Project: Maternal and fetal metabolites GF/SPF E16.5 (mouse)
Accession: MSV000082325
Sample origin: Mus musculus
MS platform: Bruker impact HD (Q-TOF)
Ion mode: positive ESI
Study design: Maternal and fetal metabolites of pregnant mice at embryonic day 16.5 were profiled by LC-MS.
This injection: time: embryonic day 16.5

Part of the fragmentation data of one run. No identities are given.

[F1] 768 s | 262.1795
119.0465: 42; 135.0030: 31; 142.8983: 23; 148.0845: 48; 178.8789: 57; 204.0939: 44; 219.1458: 27; 222.8601: 53; 238.0072: 38; 244.0815: 31; 256.8805: 48; 262.1770: 1000

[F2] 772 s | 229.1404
82.9457: 56; 107.0796: 59; 119.9734: 56; 124.0959: 94; 130.0878: 69; 145.9517: 66; 149.0699: 64; 163.9646: 56; 183.9732: 74; 186.9792: 59; 190.9057: 71; 211.1210: 54; 229.1415: 1000

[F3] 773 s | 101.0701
100.0759: 137; 100.0958: 32; 100.1113: 40; 101.0708: 1000

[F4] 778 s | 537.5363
281.2936: 179; 282.2794: 1000; 283.2821: 152; 299.3061: 217; 537.5370: 580

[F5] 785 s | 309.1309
80.9441: 200; 82.9434: 78; 96.0805: 147; 130.0463: 127; 140.9058: 90; 142.8948: 220; 163.0787: 82; 180.8701: 86; 219.1003: 49; 224.1929: 98; 238.1579: 78; 247.0899: 49; 249.2600: 122; 265.0949: 90; 274.0844: 106; 291.1688: 163; 307.1587: 118; 309.1341: 1000

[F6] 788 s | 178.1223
119.0491: 148; 137.9188: 72; 178.1195: 1000

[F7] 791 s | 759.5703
124.9990: 60; 184.0725: 1000; 185.0755: 87; 755.5276: 51; 756.5398: 112; 756.9977: 52; 759.5717: 236

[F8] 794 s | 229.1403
118.9660: 56; 119.9770: 125; 145.9445: 56; 146.9590: 62; 149.0666: 62; 149.0853: 31; 154.0546: 56; 162.0200: 67; 163.9658: 76; 164.9685: 42; 167.0659: 40; 172.0714: 51; 181.9745: 33; 186.9797: 47; 187.0869: 102; 211.1317: 40; 227.0079: 29; 229.1390: 1000

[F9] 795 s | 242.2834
133.9756: 533; 162.0879: 900; 174.9763: 933; 175.9545: 833; 181.0763: 1000; 202.9951: 967

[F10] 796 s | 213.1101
95.0105: 77; 97.1000: 77; 98.1047: 74; 111.1127: 97; 130.0856: 613; 134.0937: 65; 153.1646: 65; 170.1924: 213; 213.1110: 1000

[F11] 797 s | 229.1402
123.1107: 63; 149.0789: 49; 160.9647: 22; 181.9679: 57; 182.0904: 43; 183.0732: 45; 186.9369: 49; 186.9632: 41; 186.9864: 208; 196.1306: 41; 211.1302: 39; 229.1429: 1000

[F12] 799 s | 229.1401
119.9757: 272; 141.9846: 88; 142.9933: 151; 149.0739: 74; 163.9643: 169; 165.9612: 70; 172.0838: 59; 172.9779: 114; 182.9719: 70; 184.8832: 99; 186.1268: 85; 186.9629: 77; 200.0374: 74; 202.8971: 96; 211.1209: 70; 229.1410: 1000

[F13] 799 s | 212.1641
82.9384: 73; 84.0777: 82; 85.0812: 53; 130.0861: 621; 131.0919: 82; 133.0867: 98; 149.9305: 98; 152.0085: 73; 152.0459: 122; 153.1652: 220; 170.1933: 94; 178.1115: 94; 196.1260: 90; 212.1654: 1000

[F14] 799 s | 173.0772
86.0954: 87; 131.0568: 70; 173.0775: 1000

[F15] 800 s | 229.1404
116.9743: 70; 117.9624: 84; 148.0826: 64; 149.0741: 138; 154.0749: 70; 163.9668: 332; 171.0597: 74; 181.9738: 54; 182.8929: 70; 186.9827: 128; 199.0648: 84; 212.1255: 60; 213.1107: 81; 229.1430: 1000

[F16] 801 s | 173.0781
100.0737: 89; 133.9259: 51; 173.0795: 1000

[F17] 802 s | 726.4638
685.4358: 1000; 686.4394: 476; 687.4440: 118

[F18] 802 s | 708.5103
115.9720: 40; 124.9986: 51; 184.0725: 976; 185.0746: 55; 246.9261: 50; 327.0798: 40; 328.0811: 49; 383.1391: 239; 384.1414: 58; 439.2021: 539; 477.0070: 42; 495.2638: 589; 496.2693: 89; 551.3300: 389; 552.3357: 132; 588.5307: 141; 606.6702: 46; 607.3922: 528; 608.3898: 256; 609.4019: 101; 663.4468: 416; 664.4524: 265; 665.4583: 104; 705.4609: 59; 706.5430: 540; 708.5103: 1000

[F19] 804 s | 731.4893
184.0729: 1000; 185.0768: 48; 686.4396: 318; 687.4424: 521; 688.4471: 112; 728.5227: 55; 731.4929: 122

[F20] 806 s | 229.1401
122.9616: 74; 143.9780: 97; 150.0809: 97; 153.1411: 68; 163.9624: 223; 169.9869: 77; 186.9776: 68; 189.1086: 58; 189.8877: 71; 211.1343: 90; 227.2132: 77; 229.1407: 1000

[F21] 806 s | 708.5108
86.0906: 41; 93.9429: 41; 184.0738: 889; 185.0766: 70; 307.1100: 67; 327.0774: 124; 383.1423: 161; 384.1492: 57; 385.1453: 80; 439.2038: 263; 440.2040: 159; 495.2677: 542; 496.2653: 169; 497.2748: 74; 544.9977: 43; 550.1788: 50; 551.3281: 490; 552.3348: 151; 557.0883: 46; 588.5295: 370; 589.5324: 183; 591.5561: 47; 607.2849: 43; 607.3931: 596; 608.3857: 209; 609.4077: 109; 659.2649: 54; 663.4547: 684; 664.4573: 340; 665.4791: 84; 703.6624: 51; 704.9904: 66; 705.4724: 159; 706.0035: 49; 706.5344: 608; 708.5104: 1000

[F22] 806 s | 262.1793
128.0609: 67; 133.0641: 64; 135.0061: 50; 147.0815: 67; 161.0930: 112; 163.0659: 100; 170.9960: 57; 194.0019: 84; 205.0070: 33; 217.1559: 81; 219.9029: 33; 243.0980: 60; 243.8817: 36; 245.1525: 174; 262.1811: 1000

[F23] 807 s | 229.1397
80.9464: 68; 119.9756: 77; 130.1064: 68; 131.0579: 80; 141.9818: 64; 142.9920: 141; 145.9563: 68; 146.0313: 116; 149.0681: 161; 159.9641: 151; 163.9651: 125; 176.0792: 45; 186.9747: 45; 189.1123: 55; 229.1389: 1000

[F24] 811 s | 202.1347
80.9491: 140; 82.9450: 136; 120.0570: 1000; 122.0523: 115; 131.9704: 99; 133.9785: 148; 135.0018: 107; 143.9598: 86; 146.0748: 177; 151.9818: 66; 161.9680: 99; 164.9221: 99; 182.9637: 78; 202.1356: 815

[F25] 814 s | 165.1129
81.0411: 63; 119.9741: 79; 123.0906: 102; 124.0869: 107; 145.9546: 105; 147.0871: 31; 148.0807: 84; 165.1100: 1000

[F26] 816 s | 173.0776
87.0421: 125; 132.9903: 104; 149.9498: 190; 151.9379: 87; 173.0795: 1000

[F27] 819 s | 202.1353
120.0566: 424; 121.0581: 41; 122.0515: 59; 130.0860: 117; 181.9900: 55; 182.9684: 90; 186.1028: 83; 192.0008: 97; 196.9715: 83; 197.9681: 62; 202.1355: 1000

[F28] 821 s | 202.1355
80.9455: 62; 82.9446: 73; 114.0887: 100; 117.9824: 115; 120.0566: 1000; 121.0619: 100; 121.8700: 81; 134.9990: 158; 139.0824: 77; 142.1559: 123; 151.9797: 92; 159.9708: 115; 174.1031: 108; 174.9951: 69; 178.9610: 108; 179.9825: 169; 186.1166: 69; 197.9871: 69; 202.1355: 492

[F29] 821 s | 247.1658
80.9492: 396; 90.9751: 78; 94.9424: 88; 99.8541: 65; 123.0504: 75; 124.0873: 1000; 125.0904: 68; 135.0040: 75; 167.1132: 68; 181.9425: 45; 187.0931: 62; 194.9685: 65; 199.9758: 55; 204.0052: 97; 204.1299: 114; 247.1635: 734

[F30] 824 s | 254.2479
86.0578: 113; 172.0918: 157; 211.2248: 102; 212.2408: 106; 220.0013: 51; 232.0142: 58; 250.9596: 72; 254.2473: 1000

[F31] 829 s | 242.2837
82.9409: 22; 90.9768: 45; 104.0679: 26; 140.9767: 63; 144.0724: 56; 158.9571: 50; 179.9771: 32; 182.2022: 52; 199.1943: 54; 201.1248: 32; 202.1197: 45; 202.9748: 26; 242.2850: 1000

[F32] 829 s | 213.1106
96.9228: 93; 97.1043: 75; 130.0851: 1000; 131.0902: 53; 138.8297: 71; 149.9351: 71; 170.1864: 75; 172.0735: 56; 213.1103: 612

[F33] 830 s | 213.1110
83.0839: 94; 99.1100: 94; 130.0859: 1000; 131.9302: 79; 132.0838: 51; 141.1009: 105; 160.9848: 108; 170.1924: 263; 171.1941: 94; 172.9502: 65; 187.1279: 152; 213.1136: 751

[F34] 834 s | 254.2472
80.9479: 91; 85.1021: 100; 127.1345: 100; 137.1078: 73; 138.9058: 196; 163.0759: 91; 172.0910: 87; 174.0950: 146; 176.1550: 146; 194.0642: 146; 194.1916: 91; 195.2061: 132; 196.8714: 96; 207.1747: 91; 208.0516: 96; 212.2382: 274; 237.1088: 105; 243.1784: 119; 254.2505: 1000

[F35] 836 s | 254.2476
80.9506: 79; 134.0967: 92; 138.8998: 43; 173.0777: 69; 173.1341: 112; 186.2267: 109; 194.0186: 79; 212.2393: 59; 223.1321: 66; 239.1500: 72; 254.2469: 1000

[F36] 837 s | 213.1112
80.9494: 113; 107.0825: 62; 130.0856: 521; 131.0910: 68; 131.9276: 54; 149.9375: 65; 170.1917: 128; 172.9562: 62; 197.1057: 80; 213.1120: 1000

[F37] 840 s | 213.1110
97.1017: 93; 111.1149: 63; 127.0330: 63; 130.0855: 808; 131.0266: 75; 131.0865: 69; 153.1704: 72; 170.1912: 201; 171.1870: 42; 211.0885: 39; 211.2480: 51; 213.1102: 1000

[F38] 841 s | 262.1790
102.1284: 68; 133.0652: 45; 135.0012: 74; 136.0883: 53; 147.0806: 59; 178.1187: 53; 180.1322: 42; 181.0696: 45; 189.0919: 87; 205.1324: 81; 221.9825: 62; 231.0863: 42; 232.0047: 42; 239.9970: 68; 245.1541: 40; 246.1265: 59; 262.1818: 1000

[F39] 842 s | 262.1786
80.9459: 31; 90.9734: 24; 133.0644: 18; 148.0906: 78; 157.0315: 36; 161.0898: 26; 178.1102: 35; 189.0909: 50; 196.8528: 33; 199.1448: 31; 220.1687: 20; 221.1541: 26; 227.1431: 25; 228.8945: 21; 230.8680: 23; 234.8990: 25; 239.9953: 37; 245.1564: 43; 262.1809: 1000

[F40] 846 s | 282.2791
77.0946: 59; 80.9282: 134; 80.9473: 155; 137.0416: 125; 143.0831: 113; 163.1116: 88; 168.0370: 50; 187.1143: 84; 196.8671: 100; 213.0127: 71; 222.9792: 121; 234.9167: 105; 240.2714: 360; 241.2690: 63; 244.8439: 75; 245.8418: 67; 254.8980: 105; 260.9011: 75; 261.8943: 205; 262.8817: 71; 264.1942: 100; 279.9064: 84; 282.2802: 1000
